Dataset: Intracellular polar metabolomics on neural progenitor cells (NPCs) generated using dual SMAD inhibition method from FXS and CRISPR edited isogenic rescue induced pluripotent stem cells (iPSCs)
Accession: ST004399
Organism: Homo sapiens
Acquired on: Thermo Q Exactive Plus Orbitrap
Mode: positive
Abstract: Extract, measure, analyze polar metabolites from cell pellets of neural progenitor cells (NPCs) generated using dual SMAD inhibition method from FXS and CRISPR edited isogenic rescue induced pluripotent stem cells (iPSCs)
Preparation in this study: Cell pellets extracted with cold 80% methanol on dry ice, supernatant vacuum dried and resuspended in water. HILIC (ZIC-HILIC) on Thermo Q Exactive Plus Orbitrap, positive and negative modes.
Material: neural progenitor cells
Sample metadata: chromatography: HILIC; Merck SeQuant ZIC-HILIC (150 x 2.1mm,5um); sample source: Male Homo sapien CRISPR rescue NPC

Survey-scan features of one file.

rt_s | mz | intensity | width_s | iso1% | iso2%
607 | 617.947 | 1.7e5 | 19 | - | -
607 | 303.137 | 1.0e5 | 34 | - | -
607 | 143.118 | 8.8e4 | 39 | - | -
607 | 303.047 | 6.3e4 | 16 | - | -
607 | 259.190 | 5.4e4 | 29 | - | -
607 | 134.045 | 4.2e4 | 7 | - | -
608 | 618.197 | 1.3e5 | 22 | - | -
608 | 706.224 | 1.3e5 | 17 | - | -
608 | 139.098 | 7.1e4 | 27 | - | -
608 | 101.060 | 4.4e4 | 11 | - | -
609 | 118.082 | 9.9e4 | 19 | - | -
609 | 136.056 | 8.9e4 | 50 | - | -
609 | 618.322 | 6.9e4 | 11 | - | -
609 | 705.795 | 6.5e4 | 9 | - | -
609 | 98.984 | 5.7e4 | 19 | - | -
609 | 193.154 | 5.3e4 | 45 | - | -
609 | 122.096 | 4.6e4 | 94 | - | -
609 | 168.138 | 4.0e4 | 24 | - | -
611 | 618.072 | 2.1e5 | 14 | - | -
611 | 706.080 | 1.6e5 | 14 | - | -
611 | 91.055 | 1.1e5 | 26 | - | -
611 | 744.081 | 8.6e4 | 11 | - | -
611 | 706.510 | 7.4e4 | 13 | - | -
611 | 319.132 | 5.7e4 | 10 | - | -
611 | 232.082 | 5.1e4 | 23 | - | -
611 | 278.247 | 5.0e4 | 59 | - | -
611 | 205.097 | 4.9e4 | 45 | - | -
611 | 154.050 | 4.6e4 | 19 | - | -
611 | 164.070 | 3.9e4 | 9 | - | -
611 | 253.147 | 3.8e4 | 19 | - | -
611 | 228.134 | 3.7e4 | 22 | - | -
612 | 166.064 | 4.4e4 | 7 | - | -
612 | 149.082 | 4.1e4 | 14 | - | -
612 | 148.108 | 3.7e4 | 16 | - | -
614 | 287.087 | 3.9e5 | 11 | 12 | -
614 | 102.055 | 3.6e5 | 16 | - | -
614 | 158.045 | 2.1e5 | 13 | - | -
614 | 241.081 | 1.1e5 | 10 | - | -
614 | 631.170 | 9.2e4 | 9 | - | -
614 | 195.076 | 6.5e4 | 14 | - | -
614 | 212.105 | 5.5e4 | 10 | - | -
615 | 269.076 | 1.9e5 | 10 | - | -
615 | 343.053 | 1.2e5 | 10 | - | -
615 | 617.696 | 9.6e4 | 6 | - | -
615 | 136.039 | 6.0e4 | 17 | - | -
615 | 365.206 | 4.6e4 | 55 | - | -
615 | 180.044 | 3.9e4 | 14 | - | -
615 | 215.094 | 3.8e4 | 13 | - | -
615 | 176.070 | 3.1e4 | 10 | - | -
617 | 163.086 | 2.2e5 | 73 | - | -
617 | 263.087 | 1.5e5 | 11 | - | -
617 | 277.103 | 1.0e5 | 10 | - | -
617 | 136.067 | 7.7e4 | 37 | - | -
617 | 178.097 | 7.3e4 | 78 | - | -
617 | 207.113 | 3.8e4 | 12 | - | -
618 | 617.821 | 1.2e5 | 23 | - | -
618 | 163.098 | 5.8e4 | 66 | - | -
618 | 128.143 | 4.7e4 | 50 | - | -
619 | 299.970 | 5.2e4 | 37 | - | -
619 | 150.055 | 4.1e4 | 12 | - | -
621 | 135.092 | 1.4e5 | 59 | - | -
621 | 168.149 | 3.6e4 | 16 | - | -
621 | 234.185 | 3.4e4 | 10 | - | -
621 | 111.064 | 2.9e4 | 12 | - | -
622 | 118.082 | 9.7e4 | 29 | - | -
622 | 190.134 | 4.2e4 | 14 | - | -
624 | 192.149 | 6.3e4 | 35 | - | -
624 | 357.933 | 4.3e4 | 40 | - | -
624 | 173.201 | 3.8e4 | 26 | - | -
625 | 336.139 | 8.2e4 | 12 | - | -
625 | 137.107 | 6.9e4 | 158 | - | -
625 | 134.045 | 5.6e4 | 9 | - | -
625 | 380.857 | 5.3e4 | 110 | - | -
625 | 291.082 | 5.1e4 | 9 | - | -
625 | 200.092 | 4.4e4 | 12 | - | -
625 | 206.092 | 4.4e4 | 16 | - | -
625 | 358.875 | 4.1e4 | 23 | - | -
625 | 180.121 | 4.0e4 | 20 | - | -
627 | 149.107 | 6.5e4 | 50 | - | -
627 | 212.084 | 5.7e4 | 10 | - | -
627 | 181.133 | 3.8e4 | 12 | - | -
627 | 122.077 | 3.8e4 | 17 | - | -
628 | 528.149 | 1.8e5 | 13 | - | -
628 | 206.129 | 5.7e4 | 35 | - | -
628 | 484.276 | 5.0e4 | 9 | - | -
628 | 163.123 | 4.0e4 | 17 | - | -
628 | 178.086 | 3.7e4 | 16 | - | -
628 | 119.035 | 3.3e4 | 14 | - | -
630 | 210.123 | 1.3e5 | 40 | - | -
630 | 118.082 | 1.1e5 | 32 | - | -
630 | 183.132 | 8.8e4 | 53 | - | -
630 | 118.092 | 4.5e4 | 20 | - | -
630 | 226.107 | 4.0e4 | 10 | - | -
630 | 268.089 | 4.0e4 | 20 | - | -
630 | 206.102 | 3.9e4 | 16 | - | -
631 | 127.087 | 4.3e5 | 33 | 10 | -
631 | 162.102 | 2.9e5 | 56 | - | -
631 | 174.102 | 2.7e5 | 49 | - | -
631 | 150.077 | 1.5e5 | 107 | - | -
631 | 179.154 | 1.4e5 | 58 | - | -
631 | 179.081 | 7.3e4 | 158 | - | -
631 | 340.080 | 5.5e4 | 7 | - | -
631 | 195.132 | 5.5e4 | 59 | - | -
631 | 159.091 | 5.0e4 | 12 | - | -
631 | 150.091 | 4.7e4 | 42 | - | -
631 | 296.045 | 3.9e4 | 10 | - | -
631 | 203.102 | 3.6e4 | 17 | - | -
631 | 221.092 | 3.5e4 | 32 | - | -
632 | 91.055 | 1.1e5 | 39 | - | -
632 | 215.102 | 6.3e4 | 75 | - | -
632 | 418.842 | 6.0e4 | 52 | - | -
632 | 827.752 | 5.7e4 | 13 | - | -
634 | 710.219 | 2.5e5 | 13 | - | -
634 | 121.076 | 1.6e5 | 101 | - | -
634 | 828.587 | 1.1e5 | 6 | - | -
634 | 710.506 | 1.1e5 | 14 | - | -
634 | 621.192 | 5.6e4 | 19 | - | -
634 | 338.876 | 5.3e4 | 39 | - | -
634 | 112.039 | 4.8e4 | 26 | - | -
634 | 275.934 | 4.7e4 | 133 | - | -
634 | 223.165 | 3.8e4 | 14 | - | -
635 | 710.076 | 2.8e5 | 19 | - | -
635 | 120.091 | 9.3e4 | 152 | - | -
635 | 141.121 | 6.5e4 | 157 | - | -
635 | 336.893 | 5.1e4 | 30 | - | -
635 | 161.071 | 4.8e4 | 25 | - | -
635 | 207.017 | 4.7e4 | 16 | - | -
635 | 396.860 | 4.5e4 | 35 | - | -
635 | 189.179 | 4.2e4 | 12 | - | -
635 | 203.183 | 3.2e4 | 14 | - | -
637 | 203.150 | 2.1e5 | 19 | - | -
637 | 709.789 | 1.8e5 | 19 | - | -
637 | 167.118 | 1.8e5 | 53 | - | -
637 | 710.362 | 1.5e5 | 16 | - | -
637 | 709.646 | 1.0e5 | 17 | - | -
637 | 147.091 | 7.4e4 | 39 | - | -
637 | 236.139 | 7.1e4 | 74 | - | -
637 | 184.116 | 5.5e4 | 35 | - | -
637 | 209.128 | 4.5e4 | 19 | - | -
637 | 97.040 | 3.6e4 | 23 | - | -
638 | 193.097 | 2.4e5 | 105 | - | -
638 | 828.087 | 1.8e5 | 12 | - | -
638 | 827.919 | 1.7e5 | 9 | 87 | -
638 | 190.097 | 9.8e4 | 72 | - | -
638 | 136.067 | 6.2e4 | 10 | - | -
638 | 167.093 | 5.6e4 | 42 | - | -
638 | 277.061 | 5.5e4 | 25 | - | -
638 | 135.055 | 4.1e4 | 22 | - | -
640 | 179.118 | 3.4e5 | 40 | - | -
640 | 709.933 | 3.0e5 | 20 | - | -
640 | 197.128 | 1.9e5 | 65 | - | -
640 | 175.086 | 1.3e5 | 46 | - | -
640 | 828.421 | 1.2e5 | 19 | - | -
640 | 190.134 | 5.8e4 | 26 | - | -
640 | 215.139 | 5.5e4 | 42 | - | -
641 | 248.076 | 2.5e5 | 10 | - | -
641 | 230.149 | 2.5e5 | 42 | - | -
641 | 250.051 | 2.2e5 | 50 | - | -
641 | 192.113 | 2.2e5 | 85 | - | -
641 | 209.092 | 7.7e4 | 118 | - | -
641 | 134.071 | 3.9e4 | 14 | - | -
641 | 237.123 | 3.8e4 | 10 | - | -
643 | 188.176 | 3.4e5 | 48 | - | -
643 | 118.082 | 1.2e5 | 46 | - | -
643 | 206.152 | 1.0e5 | 17 | - | -
643 | 180.113 | 8.2e4 | 71 | - | -
643 | 222.123 | 7.7e4 | 56 | - | -
643 | 136.056 | 6.1e4 | 37 | - | -
643 | 196.144 | 5.7e4 | 85 | - | -
643 | 195.076 | 4.6e4 | 10 | - | -
643 | 212.118 | 4.5e4 | 19 | - | -
643 | 132.077 | 4.3e4 | 10 | - | -
643 | 225.123 | 4.3e4 | 10 | - | -
643 | 118.092 | 4.1e4 | 7 | - | -
643 | 164.082 | 3.8e4 | 6 | - | -
644 | 444.031 | 9.5e4 | 12 | - | -
644 | 621.317 | 9.2e4 | 23 | - | -
644 | 277.102 | 6.4e4 | 7 | - | -
644 | 158.117 | 4.8e4 | 36 | - | -
644 | 117.139 | 4.3e4 | 62 | - | -
644 | 101.116 | 4.2e4 | 19 | - | -
644 | 358.875 | 4.2e4 | 19 | - | -
644 | 240.142 | 3.9e4 | 19 | - | -
645 | 635.140 | 7.9e4 | 10 | - | -
645 | 136.067 | 5.7e4 | 7 | - | -
645 | 192.138 | 4.8e4 | 49 | - | -
645 | 81.070 | 3.7e4 | 10 | - | -
647 | 307.083 | 1.5e5 | 12 | - | -
647 | 280.186 | 5.1e4 | 46 | - | -
647 | 383.217 | 4.7e4 | 13 | - | -
647 | 133.079 | 4.3e4 | 98 | - | -
647 | 237.163 | 4.2e4 | 14 | - | -
647 | 206.102 | 3.7e4 | 29 | - | -
647 | 128.090 | 3.6e4 | 17 | - | -
648 | 179.990 | 5.3e4 | 27 | - | -
648 | 178.072 | 4.7e4 | 117 | - | -
648 | 189.179 | 4.3e4 | 7 | - | -
648 | 96.064 | 4.2e4 | 7 | - | -
648 | 123.060 | 3.9e4 | 16 | - | -
648 | 150.055 | 3.7e4 | 17 | - | -
